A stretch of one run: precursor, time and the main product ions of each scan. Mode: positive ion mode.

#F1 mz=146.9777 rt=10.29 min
#m/z	Int.
123.9643	100.0
133.9590	11.5
146.9796	18.5

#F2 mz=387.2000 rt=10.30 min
#m/z	Int.
90.9780	2.2
116.9954	3.0
165.0871	1.9
251.0022	2.0
311.2198	1.8
319.0060	2.9
331.1892	2.8
339.3482	3.8
340.2857	2.5
341.1975	6.2
343.1829	1.7
348.9835	2.2
385.2586	23.8
387.1980	100.0

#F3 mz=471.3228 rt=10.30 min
#m/z	Int.
80.9492	4.1
183.0784	3.5
189.1656	4.4
210.1187	5.6
233.9103	2.6
238.1732	4.1
267.0216	2.7
304.0132	3.2
389.0048	4.0
423.3261	3.7
425.2291	4.1
427.2834	2.9
458.2618	3.1
471.3285	100.0

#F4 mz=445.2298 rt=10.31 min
#m/z	Int.
80.9474	8.4
90.9769	7.7
184.8895	11.0
189.1467	7.7
251.0266	14.7
315.1959	8.0
360.0143	8.0
399.2308	31.8
400.2433	13.7
441.2367	11.4
443.2097	7.0
443.2987	70.2
443.3298	100.0
443.3739	22.4

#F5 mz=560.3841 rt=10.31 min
#m/z	Int.
113.0699	50.9
139.0661	49.2
184.9881	45.8
283.2634	59.3
289.9897	54.2
316.0659	62.7
393.1532	47.5
394.2195	52.6
457.2726	76.3
494.2276	45.8
495.2379	47.5
514.3954	78.0
515.3112	100.0
557.4301	72.9

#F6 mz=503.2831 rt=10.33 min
#m/z	Int.
153.9160	4.8
218.9226	4.5
320.9522	4.8
359.0106	4.7
368.9851	4.7
399.2440	4.7
457.2747	8.7
458.2777	10.2
462.9866	7.8
476.9537	4.7
500.4130	4.7
501.2648	5.2
501.3211	9.8
503.2836	100.0

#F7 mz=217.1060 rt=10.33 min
#m/z	Int.
80.9477	20.1
82.9428	12.7
90.9760	6.1
113.0366	6.9
135.9210	5.9
217.1046	100.0

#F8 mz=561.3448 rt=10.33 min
#m/z	Int.
158.9643	5.8
183.0665	4.5
241.0969	4.2
282.2778	9.5
469.3033	5.0
479.6635	6.6
515.3137	5.1
558.5200	6.7
559.3814	100.0
559.4594	8.3
559.5132	48.0

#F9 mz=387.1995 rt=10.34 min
#m/z	Int.
80.9458	4.9
90.9753	4.2
105.0641	3.4
132.9858	2.4
137.1221	2.3
264.0600	2.9
283.1521	2.4
341.1966	7.5
342.2015	2.9
344.9508	2.6
353.0668	2.9
385.1879	2.4
385.2543	18.3
387.1976	100.0

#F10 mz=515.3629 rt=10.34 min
#m/z	Int.
90.9763	4.7
187.0436	6.2
205.0526	5.4
230.1197	6.2
242.9268	5.1
456.3386	5.1
469.3110	6.0
480.3328	5.1
483.3498	6.0
497.2999	5.8
512.3795	10.5
512.5139	5.8
513.5061	6.4
515.3598	100.0

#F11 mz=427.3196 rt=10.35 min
#m/z	Int.
80.9468	72.8
90.9760	56.8
125.9367	61.4
158.9665	45.4
161.0608	90.9
184.8922	56.8
190.8941	75.0
217.0842	54.6
221.1384	84.1
252.0301	59.1
284.8944	50.0
357.9291	50.0
358.9517	100.0
367.0625	47.7

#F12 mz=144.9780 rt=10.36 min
#m/z	Int.
121.9650	100.0
131.9615	14.3
144.9807	36.9

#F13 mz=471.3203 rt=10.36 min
#m/z	Int.
200.0922	66.7
245.1331	90.0
268.8115	76.7
304.9778	73.3
331.0445	80.0
381.3017	86.7
387.9845	80.0
397.2100	70.0
411.2268	86.7
426.3450	93.3
432.9803	73.3
433.0431	100.0
452.5201	96.7
469.3134	76.7

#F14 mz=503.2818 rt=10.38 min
#m/z	Int.
90.9762	5.3
162.9960	5.1
201.1285	5.9
283.1563	5.5
297.0105	6.5
399.2300	9.8
432.9352	5.5
436.9836	5.1
457.2784	5.3
458.2804	5.1
459.2240	7.7
501.2503	4.9
501.3409	4.5
503.2820	100.0

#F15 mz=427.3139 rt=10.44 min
#m/z	Int.
90.9778	100.0
116.9205	34.2
222.9795	48.7
226.8426	31.6
226.9510	31.6
344.8136	27.6
354.9816	28.9
407.1468	31.6
415.1989	48.7
425.0208	30.3
425.1993	43.4
425.2550	39.5
425.3365	30.3
425.4901	31.6

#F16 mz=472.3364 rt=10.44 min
#m/z	Int.
90.9807	13.9
171.1423	12.5
286.9877	12.0
289.8215	10.6
360.9324	11.5
384.8888	11.5
404.9775	19.2
427.3114	9.6
428.9914	11.5
469.1701	10.6
469.3749	12.0
470.2745	11.5
470.3554	12.5
472.3372	100.0

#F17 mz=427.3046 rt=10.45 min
#m/z	Int.
165.1068	2.7
189.1278	1.8
191.8802	2.3
246.1160	2.6
317.9954	1.8
367.0963	3.4
381.2809	2.8
384.9477	2.7
386.9717	2.3
408.3738	3.8
423.9366	2.8
425.2179	4.5
425.3618	1.8
427.3017	100.0

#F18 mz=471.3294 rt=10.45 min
#m/z	Int.
146.0242	3.8
256.2669	2.8
261.0441	3.2
268.9572	5.3
268.9985	3.5
284.1819	5.3
303.1609	3.5
321.2964	3.7
327.1782	5.3
402.9836	5.2
408.2410	4.5
469.2079	3.7
469.2762	3.5
471.3289	100.0

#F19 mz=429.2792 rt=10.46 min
#m/z	Int.
80.9478	5.6
90.9765	12.4
158.9604	4.1
166.0959	5.2
204.1467	5.8
226.9507	6.3
262.9834	4.9
294.9362	5.0
380.4175	5.2
386.9881	6.5
410.9662	4.3
427.3045	100.0
429.2820	62.2

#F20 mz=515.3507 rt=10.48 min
#m/z	Int.
101.0942	2.6
169.0843	3.7
213.1117	3.3
255.1227	3.1
256.2682	4.5
281.1299	2.8
367.0312	3.9
391.0987	2.7
449.2022	5.3
474.2960	3.3
474.9897	3.1
512.5068	8.2
513.3252	4.4
515.3552	100.0

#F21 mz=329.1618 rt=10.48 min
#m/z	Int.
90.9761	6.5
120.9875	8.5
208.1296	5.9
263.8972	5.1
268.1949	5.1
268.9638	4.8
303.1744	7.4
310.3082	4.8
325.8308	4.5
327.2133	5.4
327.3359	5.1
329.1572	100.0

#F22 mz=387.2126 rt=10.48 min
#m/z	Int.
191.9039	16.7
219.0249	15.2
239.0104	18.2
258.0472	18.9
297.2053	21.2
339.2100	15.2
340.2158	15.2
341.1931	81.8
343.1515	23.5
345.0065	22.0
346.9891	19.7
385.0157	24.3
385.2541	100.0
385.3046	28.8

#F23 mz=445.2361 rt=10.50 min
#m/z	Int.
80.0267	6.4
140.0667	6.0
154.0728	8.3
173.1339	6.4
187.0390	6.6
216.9158	4.8
296.2006	7.2
309.2558	7.8
341.2008	5.0
399.2444	25.4
400.2310	5.4
443.2969	38.6
443.3343	14.5
445.2382	100.0

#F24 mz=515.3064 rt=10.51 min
#m/z	Int.
90.9790	97.2
174.9522	77.8
230.2333	88.9
256.2633	86.1
266.0323	75.0
351.0000	75.0
354.1147	100.0
381.0191	97.2
413.7954	75.0
449.0190	80.5
470.1120	80.5
474.9771	97.2
492.9872	77.8
512.5251	88.9

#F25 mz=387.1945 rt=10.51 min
#m/z	Int.
80.9457	5.5
148.9316	2.9
218.9209	3.6
271.0527	4.5
285.1536	3.7
339.3418	3.1
341.1918	9.9
345.0099	3.9
385.2583	20.3
387.1961	100.0

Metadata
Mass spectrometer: maXis
Study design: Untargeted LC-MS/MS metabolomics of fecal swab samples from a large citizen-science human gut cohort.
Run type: blank
Project: AmericanGut3K dataset
Keywords: Fecal
